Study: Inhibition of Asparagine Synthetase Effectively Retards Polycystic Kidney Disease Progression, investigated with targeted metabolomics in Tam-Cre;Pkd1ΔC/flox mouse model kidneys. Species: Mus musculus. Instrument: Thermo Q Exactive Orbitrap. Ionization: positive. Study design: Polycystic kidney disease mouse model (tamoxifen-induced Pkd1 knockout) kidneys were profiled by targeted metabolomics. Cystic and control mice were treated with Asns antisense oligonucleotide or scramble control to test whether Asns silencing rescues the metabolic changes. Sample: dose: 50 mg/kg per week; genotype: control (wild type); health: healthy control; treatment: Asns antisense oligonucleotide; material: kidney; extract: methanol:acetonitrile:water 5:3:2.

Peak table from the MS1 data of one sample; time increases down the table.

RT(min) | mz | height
1.83 | 188.996 | 2.8e5
1.83 | 656.907 | 2.2e5
1.83 | 444.283 | 2.1e5
1.83 | 234.116 | 1.9e5
1.83 | 98.016 | 1.3e5
1.83 | 304.175 | 1.3e5
1.83 | 153.091 | 1.2e5
1.83 | 108.015 | 1.2e5
1.84 | 224.041 | 1.3e6
1.84 | 464.299 | 9.6e5
1.84 | 643.406 | 9.5e5
1.84 | 508.326 | 9.3e5
1.84 | 493.650 | 7.4e5
1.84 | 665.419 | 7.0e5
1.84 | 478.975 | 6.9e5
1.84 | 319.139 | 6.9e5
1.84 | 218.211 | 6.8e5
1.84 | 134.027 | 6.3e5
1.84 | 449.624 | 6.0e5
1.84 | 687.433 | 5.6e5
1.84 | 213.142 | 5.2e5
1.84 | 175.148 | 4.8e5
1.84 | 311.070 | 4.8e5
1.84 | 491.299 | 4.6e5
1.84 | 318.987 | 4.4e5
1.84 | 113.096 | 4.1e5
1.84 | 487.975 | 4.0e5
1.84 | 482.299 | 3.9e5
1.84 | 174.022 | 3.8e5
1.84 | 520.650 | 3.8e5
1.84 | 496.975 | 3.7e5
1.84 | 473.299 | 3.7e5
1.84 | 495.302 | 3.6e5
1.84 | 461.948 | 3.3e5
1.84 | 709.947 | 3.2e5
1.84 | 546.677 | 3.2e5
1.84 | 539.329 | 3.0e5
1.84 | 532.001 | 3.0e5
1.84 | 171.099 | 2.8e5
1.84 | 506.309 | 2.7e5
